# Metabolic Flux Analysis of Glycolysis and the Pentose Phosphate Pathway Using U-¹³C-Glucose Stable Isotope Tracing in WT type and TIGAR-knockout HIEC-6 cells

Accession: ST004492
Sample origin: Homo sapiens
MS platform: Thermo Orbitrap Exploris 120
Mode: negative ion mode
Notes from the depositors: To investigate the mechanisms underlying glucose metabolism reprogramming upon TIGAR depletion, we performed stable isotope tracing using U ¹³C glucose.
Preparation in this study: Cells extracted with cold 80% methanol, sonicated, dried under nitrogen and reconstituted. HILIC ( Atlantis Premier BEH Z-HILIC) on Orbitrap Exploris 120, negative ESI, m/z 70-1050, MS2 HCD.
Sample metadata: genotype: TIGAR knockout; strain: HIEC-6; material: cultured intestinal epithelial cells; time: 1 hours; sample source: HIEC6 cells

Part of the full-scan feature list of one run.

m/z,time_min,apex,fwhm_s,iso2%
502.8075,3.60,2.1e5,3,-
505.8600,3.60,1.9e5,4,-
158.9889,3.60,1.7e6,1,-
110.8991,3.60,7.1e5,2,-
407.8831,3.60,2.3e5,4,-
598.7871,3.60,2.3e5,3,-
500.8101,3.60,2.0e5,3,-
894.7155,3.60,1.9e5,3,57
524.8544,3.61,7.3e5,3,70
600.7843,3.61,2.9e5,3,43
794.7409,3.61,2.3e5,3,-
698.7613,3.61,2.3e5,3,44
312.9266,3.61,2.0e5,5,-
622.8314,3.61,7.6e5,3,76
720.8085,3.61,5.7e5,3,84
796.7386,3.61,2.5e5,3,-
232.9207,3.61,2.1e5,4,-
426.8774,3.62,1.3e6,4,59
333.9507,3.62,1.0e6,10,-
230.9234,3.62,5.8e5,4,-
762.7411,3.62,2.0e5,9,-
431.9275,3.62,1.2e6,10,-
529.9045,3.62,1.2e6,4,19
818.7854,3.62,5.3e5,3,79
430.9298,3.62,3.5e5,4,-
916.7623,3.62,3.0e5,3,-
940.8064,3.62,2.8e5,2,75
918.7604,3.62,2.8e5,3,49
650.8716,3.62,2.1e5,3,-
334.9483,3.62,1.9e5,5,-
332.8959,3.62,1.8e5,4,-
744.8529,3.63,1.3e6,3,50
528.9069,3.63,3.9e5,4,-
235.9788,3.63,3.1e5,19,-
858.7205,3.63,2.0e5,9,96
142.9752,3.63,1.9e5,4,-
434.9479,3.63,8.8e5,10,-
842.8298,3.63,6.3e5,3,71
630.9019,3.63,4.9e5,4,-
408.9113,3.63,2.2e5,4,-
760.7435,3.64,2.0e5,9,-
118.0412,3.64,4.2e5,2,-
161.0455,3.64,3.0e5,2,-
662.7666,3.64,2.2e5,9,-
101.0244,3.65,7.6e5,2,-
73.0295,3.65,2.9e5,16,-
92.0345,3.66,1.4e6,2,-
158.9891,3.66,1.0e6,1,-
179.0561,3.66,1.0e6,4,-
119.0350,3.66,5.9e5,6,-
74.0239,3.66,5.9e5,5,-
161.0455,3.66,4.3e5,5,-
143.0350,3.66,2.6e5,6,-
88.0403,3.66,2.2e5,1,-
118.0412,3.66,4.6e5,4,-
201.0255,3.66,3.9e5,7,-
185.0762,3.66,3.1e5,6,-
87.0087,3.66,2.3e5,10,-
221.0529,3.66,2.3e5,5,-
71.0138,3.67,1.7e6,6,-
113.0244,3.67,1.6e6,4,-
85.0295,3.67,1.0e6,4,-
101.0244,3.67,8.5e5,1,-
215.0328,3.67,7.2e5,4,41
134.8947,3.67,2.8e5,3,-
105.0378,3.67,2.6e5,7,-
244.0938,3.67,6.8e5,2,-
112.9225,3.67,3.6e5,12,-
236.9712,3.68,1.7e6,7,-
112.9856,3.68,3.5e5,5,-
88.0404,3.69,2.1e5,8,-
113.0244,3.70,1.3e6,3,-
132.9464,3.70,1.2e6,6,-
688.8089,3.70,2.8e5,8,33
506.8883,3.70,1.9e5,9,-
92.0345,3.71,1.2e6,4,-
744.8530,3.71,8.9e5,3,53
686.8109,3.71,6.0e5,5,-
784.7881,3.71,4.8e5,5,-
842.8298,3.71,4.6e5,3,64
588.8340,3.71,4.1e5,9,40
940.8065,3.71,2.2e5,2,-
646.8759,3.71,1.8e6,4,43
548.8989,3.71,1.7e6,4,35
980.7417,3.71,2.2e5,4,-
433.9253,3.71,2.1e5,4,-
604.8654,3.71,1.9e5,4,-
882.7650,3.72,3.8e5,4,62
728.8789,3.72,2.7e5,4,49
786.7862,3.72,2.5e5,9,-
238.9939,3.73,7.8e5,10,-
332.9529,3.73,5.2e5,10,-
310.9344,3.73,2.5e5,5,-
436.9458,3.73,2.1e5,9,-
355.9463,3.73,1.9e5,3,-
158.9890,3.73,1.4e6,2,-
336.9710,3.73,1.3e6,10,-
532.9249,3.73,4.7e5,5,28
236.9713,3.74,1.9e6,20,-
130.0874,3.74,5.5e5,3,-
195.0436,3.74,2.2e5,3,-
320.9970,3.74,2.0e5,4,-
338.9690,3.74,1.9e5,10,-
119.0170,3.74,5.0e5,1,-
513.9305,3.74,2.0e5,13,-
223.0283,3.75,6.9e5,17,-
98.9490,3.75,2.6e5,2,-
221.0307,3.75,7.8e5,2,-
208.1190,3.75,4.0e5,2,-
187.0919,3.75,1.9e5,2,-
253.1445,3.75,1.8e5,7,-
215.0334,3.76,1.2e6,2,-
212.0234,3.76,1.1e6,2,5
134.0472,3.76,2.1e5,12,-
298.1296,3.76,1.9e5,5,-
201.0255,3.77,4.5e5,8,-
83.0251,3.77,1.9e5,5,-
98.9490,3.78,4.4e5,2,-
114.9493,3.78,2.5e5,3,-
85.0043,3.78,4.5e5,7,-
116.9725,3.78,3.9e5,3,-
194.9058,3.78,3.9e5,1,-
130.0874,3.78,4.9e5,3,-
165.8373,3.78,1.8e5,2,-
128.0353,3.79,1.3e6,2,-
117.9287,3.79,3.1e5,2,-
98.9490,3.80,5.1e5,2,-
159.9392,3.80,3.3e5,3,-
112.9856,3.80,2.6e5,1,-
236.9528,3.80,3.4e5,4,-
154.9474,3.80,2.1e5,5,-
194.9058,3.82,1.9e6,2,-
201.0255,3.82,4.3e5,1,-
190.9860,3.82,3.1e5,17,-
116.9725,3.83,6.6e5,3,-
118.9695,3.83,1.9e5,4,-
92.9280,3.83,2.4e5,3,-
317.9768,3.84,1.8e5,10,-
94.9251,3.85,1.8e5,5,-
116.9725,3.85,6.4e5,2,-
160.9362,3.85,3.3e5,1,-
118.9695,3.85,2.4e5,2,-
135.8948,3.86,7.8e5,2,-
168.9893,3.86,3.9e5,3,-
117.9287,3.86,5.2e5,4,-
236.9769,3.86,5.0e5,26,7
92.9280,3.86,2.6e5,2,-
187.8848,3.86,2.0e5,4,-
195.9058,3.87,3.2e5,5,-
165.8373,3.87,1.7e6,1,-
311.0240,3.87,8.6e5,2,-
160.9355,3.87,6.4e5,2,-
313.0212,3.87,3.3e5,3,-
275.0539,3.87,2.6e5,1,-
322.0691,3.88,1.9e6,1,-
295.0501,3.88,1.3e6,2,38
338.0431,3.88,6.8e5,2,-
92.0345,3.88,4.1e5,9,-
167.8344,3.88,9.6e5,2,-
255.2330,3.88,6.9e5,28,-
146.8634,3.88,4.3e5,2,-
172.8301,3.88,2.8e5,2,-
452.0067,3.88,2.5e5,2,-
128.0353,3.89,1.4e6,6,-
477.1758,3.89,1.4e6,3,-
89.0244,3.89,6.8e5,2,-
144.8664,3.89,4.8e5,2,-
364.9644,3.89,2.5e5,1,-
394.9782,3.89,2.2e5,1,-
595.1490,3.89,1.9e5,1,-
436.0332,3.89,1.8e5,2,-
499.1677,3.89,1.2e6,5,-
132.0303,3.89,5.8e5,3,-
392.9816,3.89,5.0e5,2,-
567.0865,3.89,4.1e5,2,-
238.9688,3.89,3.7e5,25,-
1033.3063,3.89,2.9e5,4,-
192.8563,3.89,2.5e5,2,-
650.0435,3.89,2.0e5,1,-
327.1310,3.90,1.2e6,4,-
339.0131,3.90,5.4e5,3,-
168.9893,3.90,5.2e5,8,-
102.0197,3.90,3.8e5,2,-
499.1777,3.90,3.6e5,5,-
85.4681,3.90,3.1e5,4,-
335.0685,3.90,1.7e6,5,-
773.2266,3.90,1.2e6,4,-
789.2002,3.90,8.0e5,2,-
130.0874,3.90,5.9e5,10,-
240.0989,3.90,3.6e5,4,-
478.1792,3.90,3.5e5,2,-
237.3396,3.91,3.9e5,1,-
791.1976,3.91,3.4e5,2,-
112.9856,3.91,3.4e5,11,-
1027.2976,3.91,3.2e5,2,-
242.0435,3.91,5.0e5,2,-
85.5790,3.91,4.1e5,3,-
116.0717,3.91,3.7e5,10,-
134.0472,3.91,3.6e5,2,-
108.0294,3.91,3.3e5,4,-
199.8510,3.91,2.3e5,2,-
201.0709,3.92,1.9e6,3,15
79.9565,3.92,1.8e6,3,-
79.9573,3.92,1.5e6,3,-
353.0322,3.92,1.1e6,4,-
532.1074,3.92,8.3e5,4,-
411.1556,3.92,4.7e5,2,-
112.9225,3.92,4.1e5,11,-
209.1547,3.92,3.5e5,8,-
240.0844,3.92,3.1e5,3,-
213.9263,3.92,2.7e5,12,-
236.8765,3.92,2.4e5,3,-
494.1926,3.92,2.0e5,2,-
370.9228,3.92,1.9e5,4,-
173.0568,3.92,1.5e6,2,-
355.0276,3.92,6.7e5,3,-
447.1758,3.92,6.1e5,2,-
757.2524,3.92,5.6e5,4,-
236.8448,3.92,4.3e5,2,-
516.1458,3.92,3.6e5,4,-
237.3372,3.92,3.2e5,4,-
607.1014,3.92,2.9e5,2,-
214.8595,3.92,2.3e5,3,-
237.3061,3.92,2.0e5,3,-
980.9316,3.92,1.9e5,3,-
354.0300,3.92,1.3e6,5,-
89.0244,3.92,9.1e5,4,-
335.0222,3.92,8.3e5,3,-
203.0822,3.92,8.0e5,3,-
162.0408,3.92,7.2e5,1,-
320.0979,3.92,3.9e5,5,-
531.1098,3.92,3.4e5,4,-
607.1107,3.92,3.1e5,3,-
281.0983,3.92,3.0e5,1,-
281.2486,3.92,2.6e5,16,-
136.0072,3.92,2.6e5,3,-
366.9595,3.92,2.4e5,1,-
572.0767,3.92,2.1e5,4,-
206.0670,3.93,1.7e6,2,-
444.1656,3.93,1.3e6,2,-
216.8538,3.93,1.3e6,6,-
191.9838,3.93,8.7e5,22,-
114.9493,3.93,8.0e5,5,-
209.0771,3.93,5.6e5,2,-
735.2712,3.93,3.8e5,4,-
272.9821,3.93,3.7e5,4,-
595.1491,3.93,3.6e5,2,-
156.9446,3.93,3.5e5,4,-
305.9923,3.93,3.0e5,2,-
775.2235,3.93,3.0e5,4,-
235.9791,3.93,2.7e5,6,-
156.9123,3.93,2.7e5,2,-
201.0255,3.93,6.1e5,3,-
774.2044,3.93,3.7e5,4,-
217.8539,3.93,3.6e5,6,-
1011.3243,3.93,2.3e5,2,-
567.0867,3.94,2.7e5,1,-
105.0193,3.94,2.4e5,4,-
368.9629,3.94,1.5e6,5,21
500.1713,3.94,2.1e5,1,-
452.0070,3.95,2.4e5,2,-
641.0905,3.95,1.9e5,4,-
135.8948,3.95,1.4e6,6,-
167.8344,3.95,1.4e6,1,-
194.9058,3.95,1.1e6,1,-
190.8592,3.95,6.2e5,3,-
146.8634,3.95,5.7e5,2,-
620.2342,3.95,5.1e5,2,-
190.9860,3.95,3.7e5,7,-
144.8664,3.96,7.3e5,2,-
159.9392,3.96,6.8e5,7,-
117.9287,3.96,6.6e5,2,-
99.9258,3.96,4.9e5,10,-
192.8563,3.96,3.4e5,3,-
436.0329,3.96,2.3e5,3,-
143.9156,3.96,1.8e5,7,-
295.0501,3.96,1.4e6,2,-
338.0431,3.96,5.5e5,2,-
297.0470,3.96,4.5e5,2,-
156.9909,3.96,2.3e5,4,-
237.0851,3.96,2.1e5,2,-
167.8344,3.97,1.5e6,1,-
135.8948,3.97,1.6e6,2,-
132.9002,3.97,7.2e5,7,-
170.8332,3.97,7.0e5,3,57
137.8919,3.97,5.0e5,8,-
168.8362,3.97,4.1e5,5,-
238.9128,3.97,2.3e5,3,-
162.8425,3.97,2.0e5,3,-
187.8847,3.97,2.0e5,2,-
191.9838,3.97,8.3e5,2,-
304.9790,3.97,2.0e5,3,-
217.0030,3.98,6.8e5,27,-
210.9313,3.98,2.1e5,3,-
92.9280,3.99,3.5e5,2,-
218.9583,3.99,3.2e5,27,-
187.8848,3.99,2.7e5,1,-
201.0255,3.99,5.1e5,4,-
94.9251,3.99,1.9e5,2,-
160.9355,4.00,1.1e6,1,-
117.9287,4.00,9.8e5,2,-
195.9058,4.00,6.3e5,2,-
159.9392,4.00,5.0e5,2,-
114.9341,4.00,4.5e5,4,-
118.9695,4.00,2.9e5,2,-
118.9269,4.00,2.6e5,3,-
142.9250,4.00,2.2e5,3,-
192.9114,4.00,1.9e5,2,-
89.0244,4.01,6.5e5,2,-
401.0974,4.01,3.1e5,1,-
320.9970,4.01,2.1e5,1,-
317.9766,4.01,1.8e6,3,-
649.0094,4.01,1.7e6,2,-
563.9858,4.01,1.3e6,2,-
567.0064,4.01,1.3e6,1,-
731.0124,4.01,1.2e6,2,-
645.9887,4.01,9.6e5,7,-
483.1006,4.01,7.1e5,1,-
485.0033,4.01,6.9e5,1,-
813.0155,4.01,6.7e5,1,-
492.9901,4.01,5.8e5,2,-
565.1035,4.01,5.2e5,1,-
427.0189,4.01,4.7e5,1,-
410.9871,4.01,4.6e5,1,-
345.0154,4.01,4.5e5,1,-
119.0170,4.01,3.9e5,1,-
647.1072,4.01,3.7e5,1,-
729.1098,4.01,3.3e5,1,-
457.9382,4.01,2.8e5,1,-
398.9819,4.01,1.3e6,1,-
727.9927,4.01,6.7e5,1,-
644.9910,4.01,6.7e5,2,-
118.9695,4.02,1.8e6,3,-
364.9787,4.02,1.8e6,4,-
387.0424,4.02,1.7e6,2,-
809.9960,4.02,4.1e5,2,-
282.9757,4.02,1.8e6,4,-
291.0074,4.02,1.5e6,10,-
446.9816,4.02,1.5e6,3,-
633.0675,4.02,1.4e6,2,-
472.0370,4.02,1.2e6,5,-
937.0030,4.02,1.0e6,4,-
783.0256,4.02,9.8e5,2,-
200.9726,4.02,7.3e5,2,-
76.2559,4.02,6.7e5,3,-
209.0044,4.02,5.5e5,2,-
158.2596,4.02,5.4e5,2,-
96.7569,4.02,5.1e5,1,-
619.0195,4.03,1.4e6,5,-
562.9879,4.03,9.3e5,4,-
137.7589,4.03,6.1e5,3,-
97.7836,4.03,5.2e5,2,-
537.0169,4.03,1.5e6,5,-
854.9997,4.03,1.5e6,3,-
363.9850,4.03,8.5e5,3,-
114.9493,4.03,7.7e5,1,-
528.9845,4.04,1.5e6,4,-
127.0013,4.04,1.2e6,4,-
482.9798,4.04,8.6e5,2,-
178.7609,4.04,5.2e5,11,-
701.0226,4.05,1.4e6,5,-
774.9944,4.05,9.9e5,5,-
390.0336,4.05,9.9e5,5,-
977.8409,4.05,5.8e5,2,-
920.5475,4.06,1.5e6,4,-
106.7838,4.06,1.4e6,9,-
607.1134,4.06,8.9e5,6,-
76.2561,4.06,7.7e5,5,-
977.8117,4.06,7.0e5,1,-
288.0136,4.06,1.1e6,2,-
88.6722,4.06,8.0e5,10,-
96.7570,4.06,7.8e5,2,-
879.5462,4.06,7.8e5,3,-
370.0166,4.06,1.9e6,3,-
616.0254,4.07,1.9e6,2,-
534.0225,4.07,1.8e6,2,-
826.0680,4.07,1.6e6,2,-
932.0267,4.07,1.4e6,9,-
373.0106,4.07,1.1e6,7,-
944.0366,4.07,7.5e5,2,-
1014.5307,4.07,7.5e5,2,-
252.0466,4.08,1.5e6,2,-
908.0709,4.08,1.2e6,2,-
990.0732,4.08,6.3e5,1,-
783.0253,4.08,5.5e5,2,-
964.0561,4.08,5.2e5,3,-
980.9848,4.08,4.1e5,2,-
633.0689,4.08,1.6e6,2,-
203.0740,4.08,1.1e6,5,-
691.9969,4.08,7.8e5,2,-
117.2580,4.08,6.0e5,8,-
223.0274,4.09,1.2e6,3,-
1003.5530,4.09,7.8e5,5,-
663.0647,4.09,5.8e5,3,-
800.0494,4.09,1.2e6,7,-
882.0521,4.10,8.1e5,10,-
79.5607,4.10,1.8e6,6,-
714.9969,4.10,1.4e6,2,-
305.0388,4.10,1.2e6,3,-
973.5292,4.10,9.8e5,8,-
